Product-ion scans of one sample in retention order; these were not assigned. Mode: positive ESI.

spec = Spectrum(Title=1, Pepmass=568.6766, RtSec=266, mz=np.array([87.039, 89.055, 102.064, 117.088, 124.077, 131.067, 133.082, 134.084, 144.075, 146.088, 155.095, 166.086, 175.091, 177.109, 178.113, 188.101, 199.122, 210.111, 221.135, 239.146, 265.165, 283.176, 309.189, 327.200, 337.109, 338.101, 371.223, 437.241]), intensity=np.array([6, 28, 10, 10, 8, 9, 100, 8, 8, 8, 11, 14, 9, 73, 10, 11, 7, 5, 21, 9, 3, 22, 4, 6, 4, 4, 3, 3]))

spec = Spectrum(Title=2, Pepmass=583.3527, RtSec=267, mz=np.array([87.040, 89.055, 102.063, 117.088, 124.075, 131.067, 133.082, 134.086, 135.095, 144.074, 155.095, 166.086, 175.091, 177.110, 179.115, 188.099, 199.121, 219.121, 221.136, 239.146, 265.162, 267.153, 283.172, 309.189, 327.200, 337.103, 353.221, 437.237]), intensity=np.array([3, 23, 8, 5, 5, 8, 100, 5, 4, 10, 7, 7, 7, 64, 4, 6, 6, 7, 17, 7, 5, 6, 17, 9, 6, 5, 4, 4]))

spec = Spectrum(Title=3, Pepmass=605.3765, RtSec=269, mz=np.array([89.054, 102.061, 113.056, 117.088, 124.077, 131.066, 133.081, 134.087, 144.075, 147.062, 177.108, 178.113, 188.097, 199.121, 219.120, 221.136, 254.144, 265.165, 267.179, 283.172, 293.167, 309.190, 327.204, 337.104, 365.140, 371.225, 393.208, 602.327]), intensity=np.array([31, 12, 5, 11, 10, 8, 100, 5, 6, 4, 62, 10, 6, 11, 5, 25, 5, 5, 4, 18, 6, 8, 7, 17, 9, 4, 5, 5]))

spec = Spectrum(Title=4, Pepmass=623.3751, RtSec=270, mz=np.array([87.038, 89.055, 102.063, 117.087, 124.078, 131.066, 133.081, 134.088, 146.090, 155.095, 164.101, 175.093, 177.109, 178.109, 188.098, 199.121, 210.112, 221.136, 239.143, 243.147, 265.161, 283.171, 309.186, 327.197, 337.100, 353.217, 371.232, 415.257]), intensity=np.array([4, 22, 9, 6, 10, 5, 100, 6, 10, 19, 6, 8, 66, 7, 8, 8, 5, 17, 6, 6, 13, 14, 4, 8, 7, 5, 5, 5]))

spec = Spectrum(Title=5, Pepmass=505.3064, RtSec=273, mz=np.array([80.048, 87.037, 89.055, 90.059, 102.063, 124.076, 131.066, 133.082, 134.089, 146.089, 151.091, 166.085, 174.071, 175.093, 177.108, 178.114, 199.121, 219.133, 221.139, 232.126, 239.147, 265.161, 283.173, 350.177, 393.207, 438.241, 481.255, 482.257]), intensity=np.array([4, 11, 40, 4, 9, 13, 10, 100, 4, 9, 5, 6, 5, 8, 53, 4, 5, 5, 9, 7, 9, 6, 12, 4, 5, 5, 4, 5]))

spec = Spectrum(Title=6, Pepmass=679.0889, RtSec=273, mz=np.array([87.041, 89.055, 102.063, 117.088, 131.066, 133.082, 134.089, 144.075, 146.093, 155.096, 166.084, 168.104, 175.094, 177.110, 178.113, 188.099, 199.120, 219.113, 221.138, 283.174, 309.191, 327.204, 337.102, 338.108, 353.211, 365.134, 366.137, 371.227]), intensity=np.array([4, 12, 3, 4, 3, 47, 4, 2, 3, 4, 5, 3, 3, 33, 5, 5, 4, 3, 15, 9, 2, 5, 43, 8, 3, 100, 16, 2]))

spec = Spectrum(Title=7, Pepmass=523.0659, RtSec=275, mz=np.array([80.050, 87.040, 89.055, 102.063, 113.055, 124.078, 131.066, 133.082, 146.089, 166.083, 175.091, 177.110, 178.113, 210.120, 221.135, 222.140, 239.147, 265.162, 283.169, 305.159, 327.199, 331.164, 337.102, 393.207, 437.225, 459.284, 521.286, 521.529]), intensity=np.array([6, 5, 21, 9, 6, 12, 8, 100, 12, 6, 12, 52, 7, 4, 22, 6, 11, 4, 9, 4, 5, 5, 7, 6, 6, 5, 4, 4]))

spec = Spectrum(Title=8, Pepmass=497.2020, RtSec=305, mz=np.array([117.072, 129.065, 133.091, 156.087, 157.044, 175.104, 183.047, 197.092, 197.142, 215.027, 220.091, 235.130, 249.128, 259.092, 260.095, 261.108, 262.109, 297.160, 317.130, 318.136, 331.164, 360.184, 377.148, 437.177, 438.177, 438.399, 469.247, 497.198]), intensity=np.array([1, 2, 3, 1, 1, 4, 1, 2, 1, 1, 1, 3, 1, 100, 18, 54, 7, 1, 4, 1, 2, 1, 6, 10, 2, 1, 1, 5]))

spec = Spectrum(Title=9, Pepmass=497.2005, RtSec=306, mz=np.array([89.057, 133.085, 135.074, 163.076, 175.108, 177.111, 211.147, 232.120, 235.128, 235.170, 251.083, 257.113, 259.089, 259.129, 260.093, 261.107, 262.110, 288.105, 315.124, 317.132, 337.107, 362.079, 377.152, 378.156, 400.199, 437.174, 462.349, 497.195]), intensity=np.array([3, 5, 4, 3, 6, 3, 3, 3, 4, 3, 3, 2, 89, 4, 14, 100, 11, 3, 3, 13, 4, 2, 7, 3, 3, 13, 3, 8]))

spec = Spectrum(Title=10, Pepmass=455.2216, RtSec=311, mz=np.array([101.062, 105.028, 107.077, 149.051, 150.134, 161.057, 173.128, 175.030, 183.102, 211.080, 215.015, 221.151, 225.080, 227.135, 229.091, 233.078, 247.101, 255.167, 267.134, 284.218, 285.092, 285.117, 286.107, 328.666, 357.273, 393.863, 414.190, 455.223]), intensity=np.array([6, 9, 5, 8, 6, 8, 5, 5, 5, 18, 6, 6, 6, 5, 14, 5, 26, 6, 5, 6, 6, 19, 13, 6, 7, 5, 7, 100]))

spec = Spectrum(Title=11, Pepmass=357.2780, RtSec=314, mz=np.array([105.029, 109.097, 119.079, 121.097, 133.091, 137.124, 142.078, 145.095, 146.104, 147.036, 148.118, 149.133, 155.049, 161.090, 163.074, 172.118, 179.083, 179.969, 195.007, 211.139, 211.982, 215.019, 215.176, 217.158, 239.968, 241.112, 299.136, 333.147]), intensity=np.array([100, 6, 5, 5, 12, 6, 6, 4, 5, 6, 6, 4, 4, 6, 16, 5, 5, 5, 5, 6, 5, 5, 8, 4, 6, 5, 4, 5]))

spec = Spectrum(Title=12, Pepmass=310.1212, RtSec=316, mz=np.array([84.972, 86.984, 93.028, 95.080, 98.992, 100.017, 107.048, 109.051, 116.013, 117.018, 118.010, 118.027, 134.034, 135.041, 136.926, 150.062, 151.023, 166.953, 167.958, 168.947, 177.036, 179.978, 187.109, 207.019, 215.018, 219.142, 261.050, 283.125]), intensity=np.array([3, 8, 4, 4, 3, 13, 3, 3, 100, 7, 10, 22, 6, 3, 3, 3, 3, 86, 6, 8, 4, 4, 3, 4, 6, 4, 3, 4]))

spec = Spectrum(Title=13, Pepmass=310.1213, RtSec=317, mz=np.array([84.969, 85.026, 86.983, 98.996, 100.018, 100.988, 105.070, 107.079, 116.013, 118.026, 133.097, 139.107, 162.988, 165.087, 166.953, 174.971, 179.032, 184.960, 187.077, 188.102, 199.122, 203.135, 217.162, 219.069, 221.067, 222.112, 262.104, 295.122]), intensity=np.array([14, 8, 8, 10, 19, 8, 9, 9, 83, 28, 7, 6, 7, 6, 100, 6, 6, 11, 6, 7, 6, 8, 6, 7, 7, 7, 7, 8]))

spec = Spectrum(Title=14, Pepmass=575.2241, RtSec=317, mz=np.array([102.063, 129.067, 133.083, 143.083, 144.068, 145.094, 147.111, 149.057, 159.115, 177.108, 201.125, 232.119, 233.076, 243.095, 261.107, 261.143, 262.110, 263.107, 263.159, 337.103, 337.155, 338.105, 339.108, 365.133, 366.139, 481.269, 561.619, 573.322]), intensity=np.array([1, 2, 2, 5, 3, 2, 1, 1, 1, 2, 3, 1, 2, 2, 45, 2, 8, 2, 1, 100, 2, 23, 2, 25, 8, 1, 1, 1]))

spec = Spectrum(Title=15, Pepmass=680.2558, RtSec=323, mz=np.array([89.054, 133.081, 144.072, 177.112, 221.132, 243.093, 277.174, 323.089, 337.104, 338.107, 338.173, 339.107, 353.216, 356.120, 365.135, 365.222, 366.138, 367.136, 557.320, 657.355, 678.302]), intensity=np.array([1, 2, 1, 2, 1, 1, 1, 1, 48, 9, 1, 2, 1, 1, 100, 1, 26, 2, 1, 1, 1]))

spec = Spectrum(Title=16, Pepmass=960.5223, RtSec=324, mz=np.array([141.014, 145.044, 149.126, 159.024, 163.056, 175.143, 177.037, 177.162, 193.155, 203.176, 217.192, 247.204, 321.079, 339.091, 383.335, 405.351, 406.352, 423.360, 424.363, 425.366, 441.371, 442.374, 581.381, 599.395, 600.394, 617.398, 618.401, 635.408]), intensity=np.array([10, 9, 6, 6, 20, 5, 7, 5, 5, 6, 5, 6, 10, 10, 6, 7, 5, 87, 30, 6, 100, 31, 7, 26, 8, 8, 5, 10]))

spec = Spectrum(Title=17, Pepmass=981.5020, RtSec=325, mz=np.array([107.041, 123.077, 163.072, 167.102, 173.081, 221.131, 233.075, 237.148, 264.155, 316.187, 337.101, 375.240, 415.219, 446.261, 453.925, 463.255, 470.155, 482.283, 488.017, 499.215, 502.178, 537.345, 560.809, 577.324, 639.322, 890.557, 933.144, 981.499]), intensity=np.array([4, 4, 3, 4, 3, 4, 5, 3, 4, 5, 4, 4, 4, 4, 4, 4, 6, 3, 5, 4, 5, 3, 4, 4, 4, 4, 4, 100]))

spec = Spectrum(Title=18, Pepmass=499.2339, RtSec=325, mz=np.array([95.046, 129.091, 168.065, 193.159, 195.099, 259.090, 261.107, 262.109, 273.184, 279.050, 279.156, 282.076, 302.975, 309.108, 319.162, 322.124, 328.150, 337.101, 395.182, 439.159, 448.725, 453.262, 454.259, 463.208, 477.263, 481.275, 497.083, 497.198]), intensity=np.array([5, 3, 3, 3, 4, 3, 100, 8, 3, 15, 3, 3, 3, 3, 3, 3, 3, 3, 3, 3, 3, 7, 3, 3, 3, 3, 9, 4]))

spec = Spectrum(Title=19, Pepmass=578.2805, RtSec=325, mz=np.array([85.008, 99.036, 115.051, 133.082, 143.102, 144.070, 157.100, 159.113, 177.108, 183.114, 185.129, 199.087, 201.123, 233.073, 244.101, 261.075, 261.106, 262.112, 267.155, 283.175, 321.167, 337.103, 338.108, 339.103, 340.108, 365.134, 366.136, 437.238]), intensity=np.array([3, 3, 4, 19, 12, 3, 5, 5, 6, 4, 3, 4, 12, 7, 3, 4, 40, 13, 5, 4, 5, 100, 29, 7, 3, 42, 18, 6]))

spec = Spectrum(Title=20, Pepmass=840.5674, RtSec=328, mz=np.array([355.261, 356.264, 357.265, 373.270, 374.273, 375.277, 427.322, 428.328, 429.259, 431.274, 432.279, 433.281, 449.285, 450.288, 632.909, 840.566]), intensity=np.array([7, 5, 2, 5, 4, 3, 1, 1, 1, 100, 28, 5, 12, 4, 1, 4]))

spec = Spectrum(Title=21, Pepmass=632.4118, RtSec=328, mz=np.array([89.055, 133.080, 143.102, 159.112, 177.109, 283.178, 337.246, 355.262, 356.262, 357.265, 373.272, 374.275, 391.278, 410.252, 419.260, 419.764, 428.265, 437.269, 437.777, 447.242, 465.252, 466.254, 483.264, 605.891, 614.397, 623.412, 623.909, 632.412]), intensity=np.array([3, 10, 17, 3, 7, 3, 4, 100, 21, 6, 33, 6, 3, 4, 4, 4, 7, 6, 4, 5, 13, 4, 4, 3, 3, 3, 3, 6]))

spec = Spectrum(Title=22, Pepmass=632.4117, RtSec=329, mz=np.array([124.078, 131.065, 133.080, 134.084, 143.103, 144.107, 177.110, 221.135, 265.158, 283.177, 309.192, 327.199, 337.098, 337.250, 353.099, 355.260, 356.267, 373.271, 374.271, 410.256, 428.266, 431.269, 437.776, 447.244, 465.253, 614.400, 623.410, 632.413]), intensity=np.array([7, 8, 38, 8, 20, 8, 26, 10, 8, 16, 10, 7, 10, 9, 9, 100, 29, 47, 15, 7, 8, 7, 14, 8, 11, 8, 10, 7]))

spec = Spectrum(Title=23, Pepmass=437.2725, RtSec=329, mz=np.array([119.078, 146.100, 159.113, 177.127, 184.068, 201.072, 227.122, 227.185, 229.151, 246.153, 247.167, 267.114, 277.174, 313.243, 320.696, 337.106, 337.254, 355.261, 356.265, 373.288, 379.176, 427.192, 428.198, 429.219, 431.278, 434.248, 435.255, 435.286]), intensity=np.array([3, 4, 5, 3, 3, 4, 3, 4, 4, 4, 4, 5, 5, 3, 4, 5, 8, 100, 17, 4, 5, 4, 4, 5, 3, 3, 3, 4]))

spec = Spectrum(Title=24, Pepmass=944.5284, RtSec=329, mz=np.array([129.050, 141.014, 147.063, 159.028, 163.057, 177.160, 203.174, 207.169, 217.191, 219.171, 221.189, 233.185, 287.077, 305.079, 309.116, 339.090, 383.329, 405.349, 423.359, 424.364, 441.371, 442.376, 443.377, 581.385, 599.393, 600.396, 617.405, 635.431]), intensity=np.array([7, 9, 8, 6, 9, 5, 10, 5, 6, 7, 5, 5, 5, 5, 5, 4, 8, 11, 86, 34, 100, 40, 5, 6, 15, 13, 5, 5]))

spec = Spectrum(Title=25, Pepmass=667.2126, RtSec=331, mz=np.array([95.044, 133.083, 143.082, 169.095, 183.116, 185.130, 209.130, 227.139, 228.143, 261.109, 287.162, 337.102, 338.105, 339.106, 347.180, 353.097, 354.101, 355.106, 355.263, 369.166, 373.271, 407.206, 429.184, 489.208, 549.229, 550.231, 609.249, 610.253]), intensity=np.array([2, 2, 1, 4, 2, 2, 2, 10, 2, 2, 3, 47, 9, 1, 1, 100, 19, 2, 2, 1, 1, 1, 2, 5, 8, 2, 16, 5]))

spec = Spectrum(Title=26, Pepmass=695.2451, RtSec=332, mz=np.array([89.055, 133.081, 149.060, 177.108, 184.068, 194.127, 207.093, 219.110, 229.143, 236.125, 265.144, 337.105, 337.192, 338.103, 350.026, 353.099, 353.218, 354.101, 355.101, 355.283, 365.134, 366.140, 381.126, 382.136, 437.218, 512.257, 538.305, 566.347]), intensity=np.array([4, 9, 3, 4, 3, 3, 2, 3, 2, 3, 3, 14, 2, 3, 2, 100, 4, 19, 5, 3, 100, 17, 10, 5, 3, 3, 3, 3]))

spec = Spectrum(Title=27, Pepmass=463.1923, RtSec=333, mz=np.array([83.078, 84.950, 89.057, 105.028, 121.023, 145.094, 147.040, 149.058, 159.108, 172.060, 175.071, 175.149, 179.101, 182.044, 199.137, 213.088, 233.065, 233.097, 234.073, 247.090, 263.142, 271.110, 339.251, 347.106, 347.184, 348.111, 414.289, 463.192]), intensity=np.array([1, 2, 2, 3, 2, 2, 3, 5, 2, 2, 2, 3, 2, 2, 2, 2, 2, 2, 2, 2, 2, 2, 2, 30, 2, 3, 2, 100]))

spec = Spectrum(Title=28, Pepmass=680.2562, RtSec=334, mz=np.array([107.082, 131.066, 133.081, 149.054, 163.106, 177.106, 199.125, 283.171, 335.221, 336.218, 337.104, 337.213, 338.105, 339.114, 341.095, 347.159, 349.196, 351.207, 353.099, 353.179, 354.101, 365.134, 366.136, 367.133, 369.090, 507.550]), intensity=np.array([2, 1, 3, 2, 1, 2, 1, 1, 2, 3, 44, 1, 9, 2, 1, 1, 1, 1, 49, 1, 5, 100, 21, 4, 5, 1]))

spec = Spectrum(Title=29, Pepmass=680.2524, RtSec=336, mz=np.array([133.081, 149.055, 165.052, 177.108, 283.174, 335.218, 336.223, 337.102, 338.106, 349.196, 353.098, 353.179, 354.100, 365.135, 366.138]), intensity=np.array([2, 5, 3, 2, 1, 4, 1, 23, 5, 1, 100, 1, 11, 57, 13]))

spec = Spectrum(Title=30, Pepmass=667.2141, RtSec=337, mz=np.array([95.044, 117.065, 133.082, 167.083, 169.095, 185.135, 221.133, 227.140, 228.146, 245.153, 287.165, 335.218, 337.103, 338.106, 339.111, 347.185, 353.097, 354.101, 365.134, 371.219, 407.202, 429.192, 467.229, 489.209, 549.226, 550.231, 609.250, 610.257]), intensity=np.array([2, 2, 3, 2, 3, 2, 3, 15, 3, 2, 3, 7, 100, 11, 3, 3, 81, 14, 3, 2, 3, 3, 4, 8, 16, 5, 30, 6]))

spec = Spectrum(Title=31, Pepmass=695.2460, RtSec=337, mz=np.array([89.060, 124.074, 131.080, 133.085, 177.116, 243.174, 254.152, 265.164, 327.163, 351.196, 353.096, 353.227, 354.104, 355.095, 356.111, 363.199, 365.133, 366.135, 367.130, 387.084, 452.078, 469.042, 549.304, 570.309, 623.246, 657.367, 679.408, 693.355]), intensity=np.array([5, 5, 3, 12, 6, 3, 3, 5, 3, 3, 46, 3, 7, 3, 3, 3, 100, 25, 10, 3, 3, 3, 3, 3, 3, 7, 3, 5]))

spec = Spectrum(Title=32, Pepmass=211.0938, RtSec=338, mz=np.array([77.032, 97.989, 105.028, 106.032, 112.992, 124.084, 180.102, 181.161, 194.990]), intensity=np.array([10, 5, 100, 5, 7, 5, 5, 6, 7]))

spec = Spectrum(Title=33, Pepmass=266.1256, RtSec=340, mz=np.array([89.019, 99.003, 100.987, 117.015, 135.024, 139.998, 146.988, 155.067, 162.988, 165.008, 165.038, 167.058, 172.973, 180.997, 181.033, 183.024, 190.980, 201.040, 207.048, 208.995, 219.050, 225.057, 227.012, 227.083, 237.063, 238.065, 247.048, 249.062]), intensity=np.array([35, 78, 13, 18, 8, 9, 10, 26, 16, 15, 9, 19, 28, 16, 9, 13, 20, 18, 15, 31, 50, 17, 12, 8, 100, 19, 9, 9]))

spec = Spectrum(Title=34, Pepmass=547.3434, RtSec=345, mz=np.array([101.057, 105.061, 131.031, 143.082, 168.103, 171.132, 190.124, 214.060, 215.144, 227.123, 232.111, 233.075, 234.083, 252.111, 261.103, 279.037, 321.173, 337.102, 338.105, 339.112, 355.230, 379.206, 409.060, 432.237, 484.329, 493.193, 545.315, 547.346]), intensity=np.array([2, 2, 2, 2, 2, 5, 2, 2, 2, 2, 1, 10, 2, 2, 4, 2, 2, 100, 21, 2, 2, 1, 1, 2, 1, 3, 3, 28]))

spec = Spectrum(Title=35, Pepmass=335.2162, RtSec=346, mz=np.array([81.064, 91.052, 105.029, 106.032, 107.035, 115.005, 119.079, 124.990, 149.054, 150.059, 151.058, 151.102, 161.041, 166.077, 169.049, 176.938, 190.123, 193.099, 217.222, 231.049, 261.178, 262.781, 263.071, 267.049, 279.225, 316.185, 317.225, 331.212]), intensity=np.array([8, 10, 77, 34, 14, 8, 8, 7, 100, 50, 12, 8, 7, 7, 9, 6, 7, 9, 7, 7, 8, 10, 8, 8, 10, 7, 8, 7]))

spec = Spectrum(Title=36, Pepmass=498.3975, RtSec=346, mz=np.array([102.062, 125.092, 133.082, 142.933, 174.068, 177.109, 189.124, 199.169, 213.162, 233.077, 239.121, 259.087, 261.108, 262.105, 263.099, 263.156, 268.992, 281.133, 287.065, 289.122, 291.154, 291.190, 320.137, 337.233, 362.093, 475.120, 489.337, 489.967]), intensity=np.array([9, 6, 16, 6, 6, 9, 10, 9, 9, 13, 6, 9, 100, 10, 6, 11, 8, 9, 6, 6, 9, 9, 7, 11, 6, 6, 6, 6]))

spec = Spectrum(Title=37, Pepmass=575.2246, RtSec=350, mz=np.array([112.086, 133.079, 149.058, 171.096, 177.087, 177.108, 188.078, 226.162, 227.119, 233.076, 234.076, 245.138, 249.114, 259.093, 261.107, 262.113, 263.127, 265.175, 271.130, 335.084, 335.139, 337.103, 337.157, 337.199, 338.105, 365.134, 366.136, 502.331]), intensity=np.array([2, 7, 2, 2, 2, 3, 2, 2, 2, 3, 3, 2, 2, 5, 66, 9, 2, 3, 3, 6, 3, 100, 3, 3, 28, 61, 10, 2]))

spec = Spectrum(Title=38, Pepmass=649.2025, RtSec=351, mz=np.array([149.056, 166.084, 177.109, 261.111, 333.197, 335.088, 335.220, 336.095, 337.102, 337.226, 338.105, 339.113]), intensity=np.array([3, 1, 1, 2, 1, 16, 2, 3, 100, 1, 13, 1]))

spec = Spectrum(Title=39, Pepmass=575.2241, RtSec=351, mz=np.array([102.061, 123.081, 123.100, 135.075, 137.050, 149.052, 177.105, 189.108, 195.058, 233.072, 234.083, 249.142, 261.108, 262.114, 269.007, 293.138, 299.138, 301.121, 335.084, 335.215, 337.103, 338.103, 339.114, 349.185, 365.134, 366.140, 396.166, 427.105]), intensity=np.array([2, 2, 2, 2, 2, 2, 3, 3, 2, 2, 3, 2, 57, 5, 2, 2, 2, 2, 11, 3, 100, 22, 5, 2, 45, 12, 2, 2]))

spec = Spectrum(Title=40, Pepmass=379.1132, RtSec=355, mz=np.array([91.049, 105.030, 105.064, 107.079, 123.112, 133.098, 135.075, 136.113, 149.126, 156.073, 159.110, 171.051, 171.079, 171.113, 175.144, 180.033, 185.130, 189.076, 200.075, 215.019, 234.133, 279.109, 286.934, 291.154, 309.207, 331.275, 359.168, 379.112]), intensity=np.array([12, 8, 11, 7, 8, 13, 7, 9, 7, 10, 7, 6, 6, 13, 8, 6, 9, 8, 7, 18, 7, 7, 8, 7, 7, 8, 7, 100]))

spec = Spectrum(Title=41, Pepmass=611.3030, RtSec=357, mz=np.array([117.085, 124.080, 133.083, 166.088, 177.108, 185.152, 195.956, 221.107, 221.138, 261.103, 267.155, 283.173, 293.174, 337.103, 338.102, 357.273, 365.132, 366.136, 395.686, 423.192, 432.223, 455.198, 481.274, 511.207, 593.317, 609.323, 609.379, 611.297]), intensity=np.array([11, 6, 23, 5, 15, 6, 5, 6, 22, 9, 7, 10, 7, 10, 5, 6, 26, 10, 5, 8, 7, 6, 7, 5, 6, 8, 5, 100]))

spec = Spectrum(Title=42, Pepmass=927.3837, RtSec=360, mz=np.array([148.082, 181.092, 195.116, 227.125, 233.139, 247.130, 337.107, 338.109, 341.186, 365.203, 366.212, 381.215, 397.277, 426.236, 485.267, 489.253, 546.290, 571.004, 617.341, 627.099, 633.843, 807.343, 867.363, 868.371, 922.047, 922.095, 923.008, 927.382]), intensity=np.array([2, 2, 2, 2, 2, 3, 4, 2, 2, 3, 3, 3, 2, 3, 3, 3, 3, 2, 2, 2, 2, 3, 21, 8, 3, 2, 7, 100]))

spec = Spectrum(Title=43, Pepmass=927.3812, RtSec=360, mz=np.array([133.081, 149.094, 155.066, 261.105, 265.142, 273.142, 285.161, 337.104, 365.205, 366.211, 425.230, 426.237, 427.238, 485.257, 486.261, 545.285, 613.293, 619.355, 747.327, 748.302, 807.347, 808.338, 867.357, 868.367, 869.383, 923.008, 924.008, 927.383]), intensity=np.array([2, 1, 1, 1, 1, 1, 1, 2, 2, 1, 3, 3, 1, 3, 2, 1, 2, 1, 1, 1, 2, 3, 16, 5, 3, 5, 5, 100]))

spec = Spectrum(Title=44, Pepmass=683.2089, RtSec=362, mz=np.array([87.039, 90.057, 113.056, 133.080, 149.053, 177.109, 217.045, 217.096, 218.047, 219.045, 245.130, 335.215, 337.103, 337.225, 338.105, 339.105, 352.139, 365.100, 365.134, 366.101, 366.141, 367.107, 367.136, 368.139, 369.089, 369.196, 370.098, 437.192]), intensity=np.array([2, 2, 3, 3, 4, 8, 29, 2, 4, 2, 2, 3, 100, 3, 32, 2, 2, 11, 28, 7, 18, 3, 3, 3, 26, 2, 3, 2]))

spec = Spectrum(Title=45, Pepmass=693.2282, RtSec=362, mz=np.array([105.069, 113.056, 133.081, 149.057, 152.108, 175.141, 177.111, 199.122, 210.119, 221.139, 261.133, 305.162, 320.155, 329.167, 335.212, 337.104, 337.271, 338.108, 347.253, 365.096, 365.134, 379.110, 381.128, 381.212, 384.905, 433.207, 537.227, 602.642]), intensity=np.array([3, 4, 8, 7, 3, 3, 11, 3, 3, 4, 3, 3, 3, 3, 3, 100, 3, 26, 3, 8, 15, 23, 7, 3, 4, 3, 4, 3]))

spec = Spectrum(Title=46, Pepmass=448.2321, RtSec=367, mz=np.array([99.076, 105.028, 105.067, 106.032, 118.070, 118.999, 133.062, 137.052, 145.062, 149.057, 155.137, 163.073, 163.166, 177.034, 179.098, 189.092, 221.115, 222.116, 223.117, 239.125, 244.142, 257.138, 265.142, 266.143, 309.024, 325.140, 343.153, 446.320]), intensity=np.array([5, 9, 7, 6, 6, 6, 20, 6, 47, 43, 6, 8, 5, 6, 5, 20, 90, 16, 6, 22, 6, 8, 100, 22, 6, 7, 16, 8]))

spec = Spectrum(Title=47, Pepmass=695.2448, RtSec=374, mz=np.array([105.030, 133.084, 149.133, 157.082, 177.109, 222.795, 241.122, 280.259, 333.197, 334.203, 335.215, 336.222, 337.102, 338.106, 355.161, 357.274, 358.267, 365.132, 381.129, 382.132, 383.135, 431.247, 435.226, 449.254, 511.202, 679.386, 682.903, 693.335]), intensity=np.array([2, 4, 1, 1, 2, 1, 1, 1, 1, 2, 3, 2, 20, 3, 3, 4, 1, 2, 100, 20, 1, 2, 1, 2, 1, 1, 1, 1]))

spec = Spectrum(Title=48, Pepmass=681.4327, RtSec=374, mz=np.array([133.083, 175.146, 177.108, 179.070, 227.128, 243.099, 268.259, 321.109, 321.238, 335.209, 337.103, 338.106, 339.110, 339.260, 357.277, 358.270, 359.281, 365.133, 365.190, 366.136, 367.142, 367.211, 381.123, 415.279, 416.285, 433.295, 434.290, 437.218]), intensity=np.array([9, 2, 4, 2, 3, 2, 3, 5, 3, 2, 58, 11, 3, 2, 12, 3, 3, 100, 2, 29, 6, 3, 5, 53, 16, 21, 3, 2]))

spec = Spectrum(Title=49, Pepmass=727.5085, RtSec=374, mz=np.array([133.082, 149.057, 177.108, 243.208, 269.125, 277.207, 279.227, 283.170, 297.237, 299.253, 333.204, 335.217, 336.220, 337.103, 337.232, 338.108, 338.233, 339.241, 340.174, 353.216, 354.219, 355.223, 357.273, 358.280, 365.134, 366.138, 381.122, 382.130]), intensity=np.array([4, 6, 4, 2, 2, 2, 4, 2, 2, 2, 6, 100, 26, 26, 28, 5, 6, 6, 2, 4, 2, 2, 5, 2, 2, 2, 2, 2]))

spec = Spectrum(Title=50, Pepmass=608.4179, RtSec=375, mz=np.array([133.081, 175.144, 177.111, 195.136, 215.175, 275.199, 337.106, 339.268, 357.276, 358.280, 359.285, 365.133, 394.260, 403.268, 403.767, 412.274, 412.771, 421.278, 421.777, 431.246, 432.249, 449.258, 450.255, 467.271, 590.913, 599.414, 599.913, 608.417]), intensity=np.array([3, 3, 3, 3, 3, 2, 2, 5, 100, 26, 4, 4, 3, 7, 7, 7, 6, 6, 4, 3, 2, 9, 2, 5, 2, 4, 4, 23]))

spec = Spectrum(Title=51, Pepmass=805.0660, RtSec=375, mz=np.array([339.267, 357.277, 358.281, 359.284, 375.285, 376.287, 393.299, 410.324, 411.329, 415.279, 416.283, 417.288, 433.290, 434.294, 599.412, 599.913, 608.417, 608.920, 609.420, 609.922, 610.420, 610.921, 785.592, 786.592]), intensity=np.array([1, 33, 9, 2, 9, 2, 2, 20, 6, 100, 19, 2, 32, 6, 3, 1, 40, 36, 16, 4, 2, 1, 3, 2]))

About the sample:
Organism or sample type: Homo sapiens
Acquired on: maXis
Study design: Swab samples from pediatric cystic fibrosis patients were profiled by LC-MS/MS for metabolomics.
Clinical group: pediatric cystic fibrosis
Method: maXis LC-MS/MS
Title: Pediatric CF samples
